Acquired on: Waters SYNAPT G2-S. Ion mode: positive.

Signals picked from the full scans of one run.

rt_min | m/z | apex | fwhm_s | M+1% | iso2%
9.65 | 621.025 | 4.6e4 | 10 | 41 | 33
9.65 | 428.999 | 4.0e4 | 11 | 45 | 31
9.65 | 835.021 | 1.2e4 | 8 | 72 | 74
9.65 | 642.995 | 1.2e4 | 7 | - | -
9.65 | 643.995 | 8.7e3 | 7 | - | -
9.65 | 171.014 | 7.8e3 | 15 | 21 | 14
9.65 | 644.994 | 7.0e3 | 8 | 34 | 15
9.65 | 213.024 | 7.0e3 | 15 | 20 | -
9.65 | 169.035 | 5.0e3 | 15 | - | -
9.65 | 536.996 | 4.6e3 | 7 | 64 | -
9.65 | 256.030 | 4.6e3 | 17 | 26 | 20
9.65 | 185.029 | 4.5e3 | 14 | - | -
9.65 | 430.498 | 4.1e3 | 8 | 19 | -
9.65 | 535.996 | 4.0e3 | 8 | 81 | -
9.65 | 632.009 | 3.6e3 | 7 | 115 | -
9.65 | 838.022 | 3.5e3 | 6 | 45 | 10
9.65 | 322.001 | 3.3e3 | 9 | 56 | -
9.65 | 141.040 | 2.9e3 | 14 | - | -
9.65 | 410.988 | 2.7e3 | 12 | 34 | 29
9.65 | 644.494 | 2.6e3 | 5 | 34 | -
9.65 | 739.008 | 2.4e3 | 7 | 118 | -
9.65 | 431.999 | 2.4e3 | 13 | - | -
9.66 | 296.994 | 4.5e3 | 12 | 27 | 30
9.66 | 166.035 | 3.5e3 | 15 | - | -
9.66 | 150.040 | 3.4e3 | 16 | - | -
9.78 | 215.017 | 3.8e3 | 23 | - | -
9.79 | 291.129 | 5.2e3 | 5 | 11 | -
9.81 | 114.066 | 3.9e3 | 15 | - | -
9.81 | 298.147 | 3.7e3 | 19 | - | -
9.83 | 260.171 | 3.6e3 | 13 | 13 | -
9.83 | 311.101 | 2.4e3 | 5 | - | -
9.85 | 175.119 | 4.7e3 | 16 | 11 | -
9.85 | 290.145 | 3.3e3 | 10 | - | -
9.86 | 184.073 | 2.4e3 | 11 | - | -
10.03 | 189.160 | 6.7e4 | 16 | 9 | 1
10.05 | 130.086 | 2.6e4 | 20 | 6 | -
10.08 | 523.160 | 3.8e3 | 19 | 38 | 24
10.10 | 331.134 | 2.8e3 | 19 | 30 | 16
10.15 | 309.165 | 1.7e5 | 16 | 10 | 2
10.15 | 273.144 | 3.7e4 | 15 | 12 | 2
10.15 | 705.182 | 3.2e3 | 9 | 29 | 18
10.17 | 225.123 | 3.5e4 | 15 | 11 | -
10.17 | 291.154 | 3.5e4 | 15 | 12 | 2
10.17 | 684.253 | 1.6e4 | 7 | 24 | 7
10.17 | 325.112 | 1.2e4 | 7 | 12 | 3
10.17 | 505.175 | 1.1e4 | 6 | 20 | -
10.17 | 128.071 | 6.8e3 | 16 | 8 | -
10.17 | 487.164 | 5.7e3 | 8 | 18 | 7
10.17 | 689.206 | 5.0e3 | 7 | 24 | 8
10.17 | 163.060 | 3.3e3 | 12 | 8 | -
10.17 | 147.113 | 2.6e3 | 15 | 14 | -
10.20 | 255.133 | 3.3e3 | 16 | - | -
10.22 | 319.160 | 4.0e3 | 18 | - | -
10.37 | 246.181 | 6.3e3 | 15 | 13 | -
10.40 | 151.626 | 2.2e4 | 21 | 20 | -
10.40 | 243.170 | 6.2e3 | 18 | 17 | -
10.42 | 302.243 | 3.3e3 | 19 | 23 | -
10.51 | 188.176 | 5.4e3 | 31 | - | -
10.55 | 175.144 | 1.2e4 | 16 | 10 | -
10.55 | 357.249 | 1.0e4 | 17 | 19 | 3
10.87 | 360.362 | 3.0e3 | 138 | - | -
10.97 | 254.102 | 3.0e3 | 85 | - | -
10.99 | 226.107 | 3.6e3 | 99 | - | -
11.02 | 297.144 | 8.4e4 | 87 | - | -
11.29 | 298.147 | 1.1e4 | 88 | - | -
11.29 | 206.152 | 2.4e3 | 19 | 24 | -
11.61 | 627.199 | 2.6e3 | 9 | 17 | 8
13.87 | 297.144 | 5.3e4 | 22 | 12 | 2
13.91 | 226.107 | 2.7e3 | 31 | 14 | -
13.94 | 171.149 | 3.1e3 | 40 | - | -
13.96 | 188.175 | 3.7e3 | 40 | - | -
17.55 | 124.024 | 6.7e3 | 145 | - | -
18.32 | 240.986 | 8.6e3 | 125 | 21 | 17
18.88 | 414.952 | 2.4e3 | 88 | - | -
19.16 | 256.964 | 1.6e4 | 161 | - | -
19.20 | 338.967 | 3.0e3 | 121 | - | -
19.21 | 140.002 | 3.0e3 | 188 | - | -
